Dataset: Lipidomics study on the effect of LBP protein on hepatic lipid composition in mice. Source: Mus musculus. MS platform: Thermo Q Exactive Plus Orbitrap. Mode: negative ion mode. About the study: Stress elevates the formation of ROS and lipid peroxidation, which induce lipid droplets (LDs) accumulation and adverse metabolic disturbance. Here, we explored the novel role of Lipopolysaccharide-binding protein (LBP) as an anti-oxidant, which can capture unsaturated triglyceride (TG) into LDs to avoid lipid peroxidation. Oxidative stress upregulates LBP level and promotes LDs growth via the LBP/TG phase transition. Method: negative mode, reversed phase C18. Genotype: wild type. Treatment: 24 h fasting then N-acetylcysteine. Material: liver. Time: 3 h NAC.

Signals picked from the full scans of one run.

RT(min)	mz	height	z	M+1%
9.99	1579.1438	2.1e5	-	-
9.99	249.9778	1.9e5	-	-
10.02	858.6175	5.9e5	-	-
10.02	1684.1692	2.6e5	1	91
10.02	960.5468	1.6e5	-	-
10.04	754.5392	9.3e5	-	-
10.04	820.5610	4.7e5	1	57
10.06	774.5463	1.1e6	-	-
10.06	784.5101	7.6e5	-	-
10.06	801.5674	4.2e5	-	-
10.06	852.5748	2.6e5	-	-
10.08	777.6136	5.3e5	-	-
10.08	295.2277	1.2e5	-	-
10.15	766.1405	7.5e5	1	42
10.15	767.9233	5.6e5	-	-
10.15	303.2328	3.9e5	-	-
10.15	281.2484	2.4e5	-	-
10.15	383.5220	2.2e5	-	-
10.17	864.6172	8.2e5	1	44
10.17	301.2272	5.2e5	-	-
10.17	301.2176	4.3e5	-	-
10.17	1556.0660	3.8e5	1	62
10.17	716.4861	2.9e5	-	-
10.17	896.5010	2.5e5	-	-
10.17	215.1285	1.8e5	-	-
10.19	840.6145	5.2e5	-	-
10.19	634.5437	4.2e5	-	-
10.22	788.5485	1.1e6	1	58
10.22	293.1756	1.1e6	-	-
10.22	583.5140	1.1e6	-	-
10.22	771.5752	9.8e5	-	-
10.22	780.5552	9.7e5	-	-
10.22	715.4242	9.4e5	-	-
10.22	208.0644	9.1e5	-	-
10.22	762.5690	7.1e5	1	60
10.22	651.4770	6.9e5	-	-
10.22	904.6229	5.4e5	-	-
10.22	796.5848	4.2e5	-	-
10.22	906.6231	3.4e5	-	-
10.22	813.5453	3.3e5	-	-
10.22	722.5138	3.0e5	-	-
10.24	787.5329	3.4e5	-	-
10.24	390.8705	2.7e5	-	-
10.26	1578.1487	5.2e5	1	108
10.26	879.6034	4.2e5	-	-
10.26	828.5729	2.6e5	-	-
10.28	924.5966	1.1e6	1	61
10.28	601.5157	5.8e5	-	-
10.28	912.5975	5.3e5	1	65
10.28	214.1520	3.5e5	-	-
10.28	596.5257	2.2e5	-	-
10.28	852.5743	2.0e5	-	-
10.28	214.4030	1.8e5	-	-
10.28	788.5822	1.4e5	-	-
10.31	1555.1498	9.6e5	1	35
10.31	838.5975	7.1e5	1	59
10.31	756.5547	5.8e5	1	57
10.33	770.5641	7.5e5	-	-
10.33	1512.0922	7.3e5	1	46
10.33	842.4646	7.3e5	1	67
10.33	743.6058	6.4e5	-	-
10.33	900.5944	4.9e5	1	45
10.33	1529.1366	3.2e5	-	-
10.33	1508.0656	2.2e5	1	143
10.33	872.4984	2.1e5	-	-
10.33	1516.1279	1.9e5	-	-
10.35	1518.0891	7.8e5	1	78
10.35	301.2190	4.4e5	-	-
10.35	800.5573	4.0e5	1	69
10.35	1462.1218	3.4e5	1	86
10.35	1495.0919	3.1e5	-	-
10.35	826.4995	1.8e5	-	-
10.35	930.4715	1.2e5	-	-
10.35	291.0412	1.1e5	-	-
10.37	1548.1028	2.8e5	1	84
10.37	873.6706	2.6e5	-	-
10.37	1566.1475	2.3e5	1	100
10.37	842.5335	1.8e5	-	-
10.37	1184.7230	1.2e5	-	-
10.40	841.6473	7.4e5	1	50
10.40	882.5819	6.9e5	1	73
10.40	725.5318	2.1e5	-	-
10.40	936.5942	1.9e5	-	-
10.40	818.5305	1.3e5	-	-
10.44	618.5240	4.3e5	1	45
10.44	739.4256	2.9e5	1	55
10.44	645.5445	2.2e5	1	32
10.44	660.5586	1.6e5	-	-
10.44	696.5386	1.1e5	-	-
10.44	509.4578	1.1e5	-	-
10.44	853.5785	1.0e5	-	-
10.47	265.1478	1.0e6	-	-
10.47	862.6088	8.5e5	1	55
10.47	705.5130	8.2e5	1	40
10.47	208.0645	7.5e5	-	-
10.47	675.4763	6.5e5	1	44
10.47	728.5143	6.5e5	-	-
10.47	610.5423	5.1e5	1	50
10.47	878.5160	3.6e5	1	48
10.47	685.5044	2.7e5	-	-
